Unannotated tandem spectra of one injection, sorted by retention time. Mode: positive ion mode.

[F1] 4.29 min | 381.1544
strong (>30%): 363.1473 317.1391 345.1352 215.1066 271.1329 299.1277 257.1174 364.1402 229.1218 303.1246 317.1021 201.0907 289.1073 173.0965 349.1393 211.1117 335.1529 243.1006

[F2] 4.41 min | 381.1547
strong (>30%): 381.1584 363.1462 317.1390 345.1353 299.1276 257.1161 215.1062 271.1331 349.1397 364.1405 303.1248 211.1116 201.0906 243.1013 335.1492 229.1214 363.1010 321.1372

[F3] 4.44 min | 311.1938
strong (>30%): 311.1969 294.1334 205.0852 219.1015 247.0959 265.1049 161.0961 173.0959 119.0856 177.0905 159.1168 159.0802 229.1215 229.0861 233.0810 293.1431 205.1218 163.0753

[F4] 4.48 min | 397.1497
strong (>30%): 333.1332 315.1223 379.1375 361.1291 273.1119 362.1267 397.1457 287.1275 380.1323 301.1068 319.1189 245.1171 227.1072 231.1012 213.0922 173.0962 269.1174 199.1118

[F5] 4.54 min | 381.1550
strong (>30%): 381.1583 363.1475 345.1342 299.1277 317.1389 257.1172 271.1327 335.1504 229.1221 303.1233 211.1118 215.1068 289.1434 201.0908 173.0961 199.1116 275.1281 157.1014

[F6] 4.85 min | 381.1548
strong (>30%): 317.1389 381.1577 363.1458 345.1340 299.1273 271.1331 215.1065 257.1167 364.1414 243.1014 335.1509 275.1285 285.1122 303.1227 229.1220 239.1073 159.0806 171.1169

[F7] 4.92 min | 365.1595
strong (>30%): 365.1636 333.1435 347.1512 301.1435 329.1389 241.1227 319.1557 255.1382 347.1133 151.0752 199.1120 185.0960 187.1116 259.1328 283.1328 157.1013 287.1289 301.1110

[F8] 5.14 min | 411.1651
strong (>30%): 393.1534 376.1430 347.1487 315.1230 394.1516 375.1421 329.1386 287.1274 227.1075 301.1433 411.1712 199.1122 269.1173 173.0962 333.1340 213.0917 241.1222 215.1070

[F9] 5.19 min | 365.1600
strong (>30%): 365.1619 347.1496 301.1433 329.1383 319.1548 241.1224 287.1279 283.1327 255.1384 227.1067 171.1169 245.1168 157.1015 199.1119 213.1273 259.1330 273.1475 187.1116

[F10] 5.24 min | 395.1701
strong (>30%): 359.1490 377.1609 395.1731 313.1431 331.1539 317.1387 271.1331 299.1273 285.1482 229.1225 243.1017 378.1575 243.1379 257.1171 215.1070 341.1386 377.1187 285.1122

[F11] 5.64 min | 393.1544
strong (>30%): 393.1518 375.1399 329.1377 301.1433 375.1852 347.1489 241.1223 269.1172
medium (5-30%): 311.1267 255.1375 287.1275 283.1321 315.1223 357.1718 201.0909 199.1115 273.1121 225.1281

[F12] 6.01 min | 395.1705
strong (>30%): 395.1728 377.1571 331.1543 317.1389 359.1490 271.1327 299.1274 289.1432 313.1429 285.1489 257.1166 349.1652 335.1483 203.1069 360.1505 243.1386 378.1627 253.1237

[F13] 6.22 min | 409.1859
strong (>30%): 391.1780 373.1640 331.1544 285.1483 225.1279 345.1702 363.1805 313.1429 173.0961 327.1595 392.1772 135.0804 285.1117 299.1640 199.1115 229.1226 243.1384 391.1362

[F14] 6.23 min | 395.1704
strong (>30%): 377.1571 395.1734 331.1542 359.1488 271.1327 299.1272 317.1391 323.1581 285.1479 289.1425 211.1125 349.1654 313.1428 215.1066 267.1381 257.1164 173.0965 203.1057

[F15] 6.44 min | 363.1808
strong (>30%): 345.1702 299.1636 327.1586 257.1533 317.1755 271.1329 345.1325 285.1483 317.1384 271.1655 211.1113 281.1534 303.1585 243.1380 229.1219 119.0858 239.1424 185.1324

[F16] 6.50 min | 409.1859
strong (>30%): 391.1747 285.1485 331.1537 373.1637 313.1424 327.1590 345.1698 173.0962 299.1639 267.1375 317.1371 303.1586 187.1114 215.1065 392.1773 374.1677 201.0909 363.1810

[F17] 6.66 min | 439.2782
strong (>30%): 439.2773
medium (5-30%): 404.1790 315.1591 376.1832 109.0650 343.1546 269.1540 403.1735 107.0855 119.0856 123.0803 173.0964 159.1170 83.0493 283.1319 375.1808 358.1703 255.1387

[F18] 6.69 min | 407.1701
strong (>30%): 407.1667
medium (5-30%): 389.1584 389.1968 269.1170 329.1751 241.1212 119.0858 255.1379 371.1480 173.0959 227.1071 343.1544 329.1383 315.1586 223.1121 361.1644 269.1517 343.1901

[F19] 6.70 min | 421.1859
strong (>30%): 421.1919 403.1745 385.1611
medium (5-30%): 297.1492 241.1235 389.1620 119.0858 187.1125 255.1384 211.1119 145.1016 357.1711 133.1016 109.0651 283.1334 159.0810 325.1438 339.1603

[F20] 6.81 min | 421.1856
strong (>30%): 421.1907
medium (5-30%): 403.1715 343.1536 357.1687 311.1635 315.1591 339.1583 385.2029 357.2078 107.0856 297.1476 225.1267 385.1647 149.0964 223.1124 301.1421 135.0804 371.1488

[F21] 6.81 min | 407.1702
strong (>30%): 407.1661
medium (5-30%): 389.2020 389.1576 241.1231 283.1685 371.1850 329.1754 283.1326 329.1377 311.1635 255.1382 311.1271 375.1424 343.1902 343.1531 145.1011 325.1427 183.1172

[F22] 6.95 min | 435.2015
strong (>30%): 435.2048 417.1913 107.0853 371.1858 135.0802 311.1636 157.1012
medium (5-30%): 121.0650 163.0753 159.1172 109.0649 297.1482 357.1710 353.1749 343.1542 279.1402 403.1799 197.1327

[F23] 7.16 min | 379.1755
strong (>30%): 379.1723 361.1619 315.1585 333.1684 273.1477 301.1434 255.1386 213.1286 269.1547 199.1123 159.1172 343.1534 319.1538
medium (5-30%): 283.1689 241.1227 343.1913 227.1069 157.1009

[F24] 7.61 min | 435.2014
strong (>30%): 417.1879 357.1686 297.1496 339.1606 311.1628 105.0698 371.1849 107.0856 353.1760 241.1229 133.1012 399.2218 389.1951 157.1016 399.1764 119.0856 161.0964 181.0859

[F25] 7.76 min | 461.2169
strong (>30%): 119.0860 443.2041 105.0701 447.3484 117.0698 295.1704 147.1176 107.0855 81.0701 123.0811 177.0908 197.1325 185.1335 93.0697 171.1180 415.2072 249.1279 159.0801

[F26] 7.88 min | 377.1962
strong (>30%): 377.2001 359.1867 299.1635 271.1689
medium (5-30%): 327.1586 341.1738 313.1794 157.1011 331.1906 253.1583 107.0854 299.1276 331.1534 225.1273 211.1116 281.1532 271.1331 171.1165

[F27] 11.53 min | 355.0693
strong (>30%): 91.0575 285.0096 355.0697
medium (5-30%): 303.0204 268.9789 351.6831
weak (<5%): 159.9395 136.0535 236.9594 92.9422

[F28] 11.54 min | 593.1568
strong (>30%): 310.3100 309.3260
medium (5-30%): 327.3367

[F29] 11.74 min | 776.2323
strong (>30%): 355.0703 299.0609 91.0574 359.0280 285.0092 223.0639
medium (5-30%): 371.1014 167.0556 429.0857 225.0428 268.9785 281.0507 149.0449 373.0764 342.9981
weak (<5%): 297.0807 303.0196 415.0370

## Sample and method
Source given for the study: environmental samples
Acquired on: Q Exactive
Method: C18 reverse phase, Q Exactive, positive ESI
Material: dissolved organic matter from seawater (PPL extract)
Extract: solid phase extraction (PPL), methanol
Study: Lab ETNP 2017 and 2018
